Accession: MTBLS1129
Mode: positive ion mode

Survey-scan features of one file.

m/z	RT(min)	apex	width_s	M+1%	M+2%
876.553	8.15	1.0e4	8	-	-
339.183	8.15	9.9e3	4	-	-
450.291	8.15	8.1e3	83	-	-
766.571	8.15	7.6e3	3	20	-
774.540	8.15	7.0e3	28	33	-
816.585	8.15	5.9e3	6	-	-
764.546	8.15	5.8e3	7	40	-
666.478	8.15	5.7e3	17	43	29
878.553	8.15	5.4e3	11	-	-
794.581	8.15	4.8e3	5	-	-
783.072	8.15	3.8e3	2	-	-
820.521	8.15	3.8e3	26	34	95
877.567	8.15	3.6e3	4	-	-
380.208	8.15	1.5e4	4	24	40
598.487	8.15	5.7e3	3	-	-
835.524	8.15	4.9e3	5	-	-
603.440	8.15	3.9e3	2	-	-
341.177	8.15	3.5e3	3	-	-
814.551	8.16	9.3e3	6	-	-
599.500	8.16	5.1e3	10	33	-
770.498	8.16	3.6e3	26	52	-
681.577	8.17	8.9e3	3	45	11
750.465	8.17	5.9e3	3	40	-
218.151	8.17	3.5e3	11	-	-
554.463	8.18	5.4e3	3	30	-
559.412	8.18	4.5e3	3	-	-
445.338	8.18	3.7e3	3	-	-
236.073	8.18	5.2e3	9	-	-
651.566	8.19	6.2e3	4	46	-
166.105	8.19	4.6e3	4	-	-
833.596	8.19	3.8e3	9	-	-
748.524	8.19	3.5e3	30	-	-
194.153	8.19	1.7e4	122	-	-
731.603	8.19	1.5e4	29	-	-
772.542	8.20	6.7e3	6	26	-
510.437	8.20	4.6e3	2	28	-
516.389	8.20	4.2e3	22	-	-
280.098	8.20	3.5e3	3	-	-
383.204	8.21	9.2e3	24	-	-
220.023	8.21	4.5e3	38	17	-
471.363	8.21	5.6e3	2	-	-
719.626	8.22	6.7e3	4	46	21
400.304	8.22	4.3e3	60	-	-
248.055	8.22	3.5e3	39	-	-
639.495	8.23	3.7e3	14	42	-
816.573	8.23	1.7e4	14	39	14
496.378	8.23	3.6e3	3	-	-
220.026	8.24	4.1e3	4	-	-
494.564	8.25	9.8e3	3	34	-
166.104	8.26	6.4e3	16	-	-
428.335	8.26	6.5e3	24	-	-
354.285	8.26	6.3e3	65	24	-
768.565	8.29	4.7e3	3	-	-
280.098	8.29	4.1e3	6	-	-
431.312	8.29	5.6e3	3	24	-
336.325	8.30	9.0e3	3	-	-
463.377	8.30	8.0e3	3	29	-
217.104	8.30	7.4e3	10	-	-
280.095	8.30	3.7e3	7	-	-
445.364	8.30	7.3e3	2	-	-
610.576	8.32	4.1e3	3	-	-
229.139	8.33	8.0e3	5	-	-
220.023	8.34	4.7e3	10	-	-
445.338	8.35	3.6e3	2	-	-
236.073	8.36	5.0e3	3	-	-
312.090	8.37	5.2e3	4	17	-
341.304	8.37	6.1e3	3	22	-
425.213	8.37	5.7e3	73	23	-
149.081	8.39	5.3e3	125	-	-
371.099	8.39	3.5e3	3	-	-
355.070	8.39	3.5e3	2	30	-
633.150	8.39	6.6e3	3	55	38
788.541	8.40	2.4e4	3	34	-
621.445	8.40	6.1e3	3	-	-
220.026	8.42	4.4e3	5	-	-
814.555	8.43	8.6e3	16	-	-
444.330	8.44	1.2e4	20	-	-
836.538	8.44	1.0e4	11	42	-
406.269	8.44	5.0e3	2	-	-
236.073	8.44	4.8e3	3	15	-
280.098	8.44	3.5e3	5	-	-
788.617	8.44	1.0e4	2	44	-
229.142	8.44	8.3e3	4	-	-
217.104	8.44	7.8e3	8	-	-
413.270	8.44	4.5e3	2	-	-
776.585	8.45	6.3e3	3	24	-
522.595	8.46	1.1e4	4	40	8
607.391	8.46	3.5e3	13	49	-
685.433	8.46	1.3e4	12	-	-
732.559	8.47	1.5e4	5	42	-
810.523	8.47	1.5e4	2	-	-
737.517	8.47	4.8e3	5	43	-
788.541	8.47	1.2e4	2	42	-
567.378	8.48	6.4e3	4	27	-
688.534	8.48	1.8e4	4	36	8
693.490	8.48	8.3e3	5	42	10
665.459	8.50	5.5e3	12	-	-
284.297	8.51	1.6e4	2	-	-
280.099	8.51	7.8e3	6	-	-
167.992	8.51	4.9e3	3	-	-
382.317	8.51	3.6e3	17	-	-
644.507	8.51	2.2e4	4	34	-
649.463	8.51	1.7e4	4	39	8
236.070	8.51	6.3e3	24	-	-
359.241	8.51	6.2e3	75	-	-
686.439	8.51	5.2e3	12	-	-
600.482	8.52	2.3e4	4	31	6
788.614	8.52	9.7e3	12	37	-
357.137	8.52	7.5e3	86	-	-
427.305	8.52	5.9e3	54	-	-
628.515	8.52	4.2e3	4	39	-
471.331	8.52	3.9e3	23	-	-
832.577	8.52	3.7e3	17	-	-
556.456	8.52	1.9e4	4	32	5
810.594	8.52	1.3e4	14	-	-
830.563	8.52	1.1e4	16	-	-
229.139	8.52	9.5e3	7	-	-
512.429	8.52	6.8e3	4	30	-
540.462	8.52	6.8e3	4	32	8
584.486	8.52	6.6e3	4	29	-
517.386	8.53	2.4e4	4	29	5
473.361	8.53	9.3e3	5	26	-
261.130	8.54	7.6e3	77	-	-
247.167	8.54	5.3e3	41	-	-
354.284	8.54	4.8e3	24	-	-
136.021	8.55	5.2e3	170	-	-
807.569	8.57	4.0e3	9	-	-
732.553	8.58	4.6e3	7	-	-
413.471	8.60	1.7e4	2	4	-
149.022	8.60	1.1e4	5	-	-
429.239	8.60	6.3e3	4	25	-
121.028	8.60	3.6e3	5	-	-
217.104	8.61	7.6e3	6	-	-
831.568	8.65	4.4e3	16	-	-
669.415	8.66	4.0e3	17	-	-
459.301	8.67	8.1e3	3	-	-
220.023	8.67	6.0e3	95	-	-
236.073	8.67	4.5e3	4	-	-
504.358	8.67	4.2e3	4	29	-
248.055	8.67	4.5e3	119	-	-
236.070	8.69	4.1e3	2	-	-
234.040	8.70	2.0e4	144	-	-
550.628	8.70	7.5e3	5	38	-
450.293	8.71	3.9e3	15	-	-
217.104	8.72	7.4e3	3	-	-
321.314	8.76	6.8e3	3	22	-
766.570	8.80	4.9e3	13	-	-
166.105	8.81	6.3e3	42	-	-
463.378	8.81	9.8e3	3	29	-
312.325	8.84	1.4e4	4	20	-
419.315	8.87	4.4e3	6	27	-
441.297	8.88	6.2e3	7	-	-
463.377	8.88	1.0e4	3	-	-
485.359	8.88	6.5e3	3	-	-
520.509	8.91	1.7e4	7	35	8
785.586	8.91	6.2e3	23	-	-
560.501	8.92	9.5e3	7	34	8
217.104	8.92	6.8e3	5	-	-
807.570	8.92	3.7e3	22	-	-
229.142	8.97	5.2e3	3	-	-
209.203	9.00	2.1e4	2	-	-
393.211	9.00	7.9e3	2	-	-
280.099	9.00	6.7e3	1	-	-
140.998	9.00	5.0e3	3	-	-
236.073	9.01	3.5e3	4	18	-
229.139	9.02	6.0e3	11	-	-
217.104	9.04	6.6e3	4	-	-
532.381	9.05	7.1e3	7	-	-
780.550	9.11	1.8e4	27	-	-
781.553	9.13	7.5e3	29	-	-
217.104	9.19	6.7e3	2	-	-
270.282	9.20	3.9e3	3	-	-
279.096	9.25	7.7e3	2	-	-
229.142	9.26	5.7e3	8	-	-
102.091	9.26	3.5e3	33	-	-
149.931	9.28	1.7e4	66	-	-
147.931	9.31	1.8e4	63	-	-
217.104	9.33	7.8e3	3	-	-
217.104	9.44	8.2e3	4	-	-
166.104	9.45	6.1e3	24	-	-
806.564	9.49	3.5e3	8	-	-
209.203	9.50	2.0e4	2	-	-
312.328	9.50	8.9e3	1	-	-
280.099	9.50	7.1e3	2	-	-
140.998	9.50	4.7e3	1	-	-
167.995	9.50	3.9e3	2	-	-
318.928	9.50	3.5e3	1	-	-
359.241	9.51	4.9e3	54	21	-
806.572	9.51	3.6e3	3	-	-
229.142	9.52	7.0e3	4	-	-
532.403	9.56	1.5e4	3	31	8
760.584	9.62	1.0e4	34	-	-
229.142	9.70	7.1e3	4	-	-
229.139	9.84	7.7e3	16	-	-
217.104	9.84	9.7e3	7	-	-
229.142	9.88	7.1e3	4	-	-
185.114	9.88	4.9e3	9	-	-
738.546	9.93	3.7e3	6	42	15
405.259	9.96	9.8e3	42	-	-
216.921	10.00	2.3e4	2	-	-
